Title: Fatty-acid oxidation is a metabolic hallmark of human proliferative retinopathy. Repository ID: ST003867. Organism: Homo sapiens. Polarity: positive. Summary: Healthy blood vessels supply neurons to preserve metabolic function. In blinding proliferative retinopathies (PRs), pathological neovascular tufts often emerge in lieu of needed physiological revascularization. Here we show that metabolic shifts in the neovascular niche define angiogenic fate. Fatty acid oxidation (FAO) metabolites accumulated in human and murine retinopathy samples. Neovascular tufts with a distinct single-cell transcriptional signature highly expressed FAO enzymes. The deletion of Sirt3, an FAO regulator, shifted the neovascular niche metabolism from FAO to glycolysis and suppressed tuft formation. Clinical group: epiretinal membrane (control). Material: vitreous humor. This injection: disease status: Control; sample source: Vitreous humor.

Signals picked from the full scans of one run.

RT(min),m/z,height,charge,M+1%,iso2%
11.92,118.065,6.1e5,-,-,-
11.93,214.084,1.1e5,-,-,-
11.97,125.986,1.4e6,-,-,-
11.97,114.091,1.2e6,-,-,-
11.98,195.102,1.4e5,-,-,-
12.01,89.060,1.8e6,-,-,-
12.01,144.982,7.4e5,-,-,-
12.02,214.085,1.1e5,-,-,-
12.06,171.149,1.5e6,-,-,-
12.06,100.076,4.4e5,-,-,-
12.07,114.091,1.2e6,-,-,-
12.07,217.107,6.9e5,-,-,-
12.08,118.065,6.2e5,-,-,-
12.08,84.960,3.9e5,-,-,-
12.09,141.000,1.0e6,-,-,-
12.11,125.986,1.4e6,-,-,-
12.12,141.959,1.2e6,-,-,-
12.14,214.084,1.2e5,-,-,-
12.17,141.959,1.3e6,-,-,-
12.18,89.060,1.6e6,-,-,-
12.18,74.060,2.2e5,-,-,-
12.19,144.982,7.2e5,-,-,-
12.24,89.060,1.7e6,-,-,-
12.24,149.023,6.5e5,-,-,-
12.25,141.959,1.3e6,-,-,-
12.25,114.091,1.3e6,-,-,-
12.25,74.060,2.5e5,-,-,-
12.28,125.986,1.5e6,-,-,-
12.28,141.000,1.1e6,-,-,-
12.28,216.085,7.7e5,-,-,-
12.28,118.065,6.7e5,-,-,-
12.28,84.960,3.9e5,-,-,-
12.29,141.959,1.4e6,-,-,-
12.29,195.102,1.7e5,-,-,-
12.32,149.023,6.6e5,-,-,-
12.37,114.091,1.2e6,-,-,-
12.38,84.960,3.6e5,-,-,-
12.38,214.084,1.1e5,-,-,-
12.39,117.091,8.8e5,-,-,-
12.39,217.107,7.2e5,-,-,-
12.40,89.060,1.8e6,-,-,-
12.40,79.021,2.8e5,-,-,-
12.45,144.982,7.1e5,-,-,-
12.45,83.060,3.0e5,-,-,-
12.45,73.065,2.1e6,-,-,-
12.45,114.091,1.2e6,-,-,-
12.50,125.986,1.4e6,-,-,-
12.51,141.959,1.4e6,-,-,-
12.52,84.960,3.7e5,-,-,-
12.52,89.060,1.7e6,-,-,-
12.52,117.091,8.8e5,-,-,-
12.52,79.021,3.0e5,-,-,-
12.55,214.084,1.1e5,-,-,-
12.56,84.960,4.1e5,-,-,-
12.58,89.060,1.7e6,-,-,-
12.59,89.060,1.5e6,-,-,-
12.59,144.982,7.2e5,-,-,-
12.60,73.065,1.9e6,-,-,-
12.61,182.985,1.4e6,-,-,-
12.63,89.060,1.6e6,-,-,-
12.65,141.000,1.1e6,-,-,-
12.65,214.084,1.1e5,-,-,-
12.66,195.102,1.6e5,-,-,-
12.71,89.060,1.7e6,-,-,-
12.71,113.964,2.7e5,-,-,-
12.72,125.986,1.3e6,-,-,-
12.72,217.107,7.1e5,-,-,-
12.73,141.959,1.5e6,-,-,-
12.76,182.985,1.6e6,-,-,-
12.76,141.000,9.9e5,-,-,-
12.76,167.013,6.6e5,-,-,-
12.77,84.960,4.0e5,-,-,-
12.78,73.065,2.0e6,-,-,-
12.80,125.986,1.4e6,-,-,-
12.80,216.085,7.7e5,-,-,-
12.80,173.081,1.2e5,-,-,-
12.81,217.107,7.2e5,-,-,-
12.82,118.065,6.3e5,-,-,-
12.86,73.065,1.8e6,-,-,-
12.88,89.060,1.6e6,-,-,-
12.88,217.107,7.2e5,-,-,-
12.88,214.084,1.3e5,-,-,-
12.89,73.065,2.2e6,-,-,-
12.89,182.985,1.5e6,-,-,-
12.91,125.986,1.4e6,-,-,-
12.92,214.084,1.2e5,-,-,-
12.97,217.107,7.3e5,-,-,-
12.98,141.000,9.9e5,-,-,-
13.00,73.065,2.0e6,-,-,-
13.01,84.960,3.7e5,-,-,-
13.01,195.102,1.9e5,-,-,-
13.02,73.065,2.1e6,-,-,-
13.02,141.959,1.7e6,-,-,-
13.02,141.000,1.1e6,-,-,-
13.02,216.085,7.8e5,-,-,-
13.03,214.095,1.5e5,-,-,-
13.04,118.065,6.5e5,-,-,-
13.06,73.065,2.1e6,-,-,-
13.07,214.084,1.3e5,-,-,-
13.07,125.986,1.4e6,-,-,-
